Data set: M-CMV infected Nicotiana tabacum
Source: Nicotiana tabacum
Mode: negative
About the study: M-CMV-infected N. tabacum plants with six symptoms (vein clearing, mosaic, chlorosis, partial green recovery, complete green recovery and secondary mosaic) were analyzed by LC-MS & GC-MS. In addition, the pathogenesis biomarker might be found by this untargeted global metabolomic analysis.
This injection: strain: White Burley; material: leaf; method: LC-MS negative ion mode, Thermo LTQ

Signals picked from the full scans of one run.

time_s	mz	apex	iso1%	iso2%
141	479.3	2.4e3	-	-
141	349.2	2.4e3	-	-
141	258.6	8.8e2	-	-
142	605.2	1.4e3	47	-
142	548.1	3.5e3	30	-
142	525.4	3.4e3	-	-
142	589.1	1.5e3	35	-
142	564.1	1.5e3	-	-
142	551.2	1.0e3	-	-
142	418.3	9.9e2	-	-
142	567.4	7.6e2	-	-
143	387.2	1.0e3	-	-
143	196.1	7.5e2	-	-
143	356.3	3.1e3	-	-
143	706.3	1.1e3	69	-
143	508.3	9.1e2	-	-
144	390.1	4.2e3	27	19
144	429.8	2.4e3	-	-
144	467.7	2.2e3	-	-
144	431.0	1.9e3	31	-
144	366.6	1.7e3	-	-
144	414.2	1.6e3	-	-
144	471.1	1.6e3	-	-
144	429.1	1.6e3	-	-
144	406.1	1.2e3	-	-
144	419.3	1.1e3	-	-
144	404.2	1.0e3	-	-
144	322.9	1.8e3	-	-
144	371.2	1.8e3	29	-
144	386.2	1.5e3	-	-
144	554.4	1.1e3	-	-
144	389.2	8.0e2	-	-
145	178.4	2.5e3	-	-
145	111.0	1.9e3	-	-
145	333.2	1.1e3	-	-
145	653.0	9.4e2	-	-
145	364.4	7.8e2	-	-
146	359.1	1.2e3	33	-
146	317.6	8.2e2	-	-
146	442.4	7.4e2	-	-
147	307.1	1.2e3	-	-
147	433.3	7.9e2	-	-
147	436.1	1.6e3	-	-
148	239.0	1.2e3	-	-
148	408.9	1.1e3	34	-
148	486.3	9.7e2	-	-
148	387.2	9.3e2	-	-
148	343.2	7.3e2	-	-
148	435.2	6.9e2	-	-
148	320.8	2.4e3	23	-
148	344.2	2.0e3	31	-
148	277.0	1.2e3	-	-
148	403.3	1.0e3	-	-
149	86.2	1.7e3	-	-
149	718.3	1.3e3	-	-
149	397.3	1.7e3	-	-
149	235.1	1.3e3	-	-
149	509.1	9.2e2	-	-
149	398.4	8.7e2	-	-
149	593.9	8.4e2	-	-
149	327.2	7.9e2	-	-
149	244.3	7.5e2	-	-
149	355.2	6.9e2	-	-
150	265.2	1.5e3	-	-
150	323.2	1.4e3	-	-
150	537.3	8.9e2	-	-
150	361.2	8.8e2	-	-
150	266.7	8.0e2	-	-
150	349.1	3.8e3	-	-
150	375.2	1.1e3	-	-
151	111.2	2.2e3	-	-
151	417.4	2.1e3	28	-
151	275.0	1.2e3	-	-
151	430.3	9.1e2	-	-
151	204.2	8.8e2	-	-
151	450.7	7.6e2	-	-
151	582.3	7.1e2	-	-
151	250.5	2.2e3	-	-
151	586.5	1.3e3	-	-
151	282.3	8.9e2	-	-
151	317.1	7.5e2	-	-
152	521.2	5.4e3	24	-
152	706.7	1.8e3	25	-
152	393.1	1.3e3	-	-
152	481.0	9.6e2	-	-
152	356.2	2.4e3	-	-
152	416.2	1.2e3	-	-
152	391.0	8.8e2	-	-
152	707.5	7.5e2	-	-
153	419.2	1.4e3	-	-
153	335.2	1.1e3	-	-
153	476.3	1.0e3	-	-
153	412.3	7.3e2	-	-
153	382.6	7.3e2	-	-
154	567.3	1.8e3	-	-
154	344.3	1.1e3	-	-
154	518.8	9.2e2	-	-
154	220.3	7.9e2	-	-
154	367.1	5.5e3	-	-
154	144.2	3.4e3	-	-
154	368.1	2.3e3	-	-
154	433.2	1.5e3	-	-
154	261.0	1.3e3	-	-
154	212.4	1.2e3	-	-
154	397.1	1.2e3	-	-
155	714.4	2.7e3	52	-
155	361.2	2.3e3	-	-
155	365.3	1.3e3	-	-
155	285.2	1.1e3	-	-
155	329.2	1.1e3	-	-
155	357.2	1.0e3	-	-
155	475.5	7.6e2	-	-
155	316.2	7.3e2	-	-
155	364.6	7.9e2	-	-
156	200.1	1.9e3	-	-
156	499.4	1.2e3	-	-
156	332.9	1.1e3	-	-
156	291.1	8.6e2	-	-
156	246.8	8.5e2	-	-
156	219.1	2.5e3	-	-
156	718.4	1.8e3	-	-
156	521.2	1.4e3	35	-
156	821.2	8.9e2	-	-
156	479.2	7.8e2	-	-
156	420.4	7.5e2	-	-
157	403.2	2.4e3	-	-
157	419.2	1.4e3	-	-
157	421.2	8.6e2	-	-
157	272.8	6.9e2	-	-
157	405.3	2.8e3	29	-
157	515.2	1.1e3	-	-
157	236.1	9.2e2	-	-
158	214.1	2.6e3	-	-
158	404.4	1.3e3	-	-
158	567.1	2.1e3	29	-
158	830.4	1.8e3	58	-
158	299.2	1.6e3	27	-
158	473.1	1.5e3	39	-
159	342.1	4.0e3	27	-
159	254.5	2.7e3	-	-
159	512.2	9.6e2	-	-
159	272.3	7.8e2	-	-
159	363.2	7.1e2	-	-
160	191.0	4.4e3	-	-
160	311.1	3.4e3	14	-
160	859.3	1.9e3	38	-
160	853.3	1.7e3	-	-
160	409.2	1.4e3	-	-
160	319.4	1.1e3	-	-
160	539.2	9.5e2	-	-
160	667.4	8.4e2	-	-
160	463.2	8.3e2	-	-
160	788.2	3.8e3	49	15
160	526.2	2.4e3	30	25
160	523.3	1.6e3	45	-
160	393.2	1.6e3	-	-
160	335.2	1.2e3	32	-
160	616.2	7.5e2	-	-
160	546.0	7.1e2	-	-
160	243.1	1.8e3	-	-
160	481.2	1.5e3	41	-
160	301.2	1.0e3	-	-
160	317.3	8.8e2	-	-
160	602.3	7.2e2	-	-
160	314.3	7.1e2	-	-
161	467.3	4.0e3	19	11
161	365.1	3.0e3	-	-
161	358.3	8.6e2	-	-
161	313.2	8.4e2	-	-
161	357.0	7.8e2	-	-
161	431.2	4.1e3	19	-
161	341.1	2.6e3	-	-
161	639.1	1.6e3	43	-
161	662.3	8.6e2	-	-
161	424.5	8.0e2	-	-
161	720.2	7.1e2	-	-
162	111.1	1.9e3	-	-
162	407.2	1.7e3	-	-
162	222.2	1.7e3	-	-
162	517.1	3.3e3	30	-
162	250.4	2.2e3	-	-
162	275.1	1.4e3	-	-
162	465.2	1.3e3	42	-
162	317.7	8.9e2	-	-
162	344.8	8.5e2	-	-
162	258.3	8.3e2	-	-
162	434.2	7.4e2	-	-
162	298.3	6.9e2	-	-
163	619.0	3.6e3	35	-
163	836.4	1.6e3	72	23
163	415.2	1.9e3	-	-
163	706.4	1.4e3	-	-
163	221.0	1.2e3	-	-
163	271.2	8.9e2	-	-
164	495.3	1.7e3	47	-
164	586.1	1.2e3	-	-
164	252.5	7.1e2	-	-
164	475.3	1.6e3	38	-
164	345.2	1.2e3	-	-
165	937.3	3.1e3	-	-
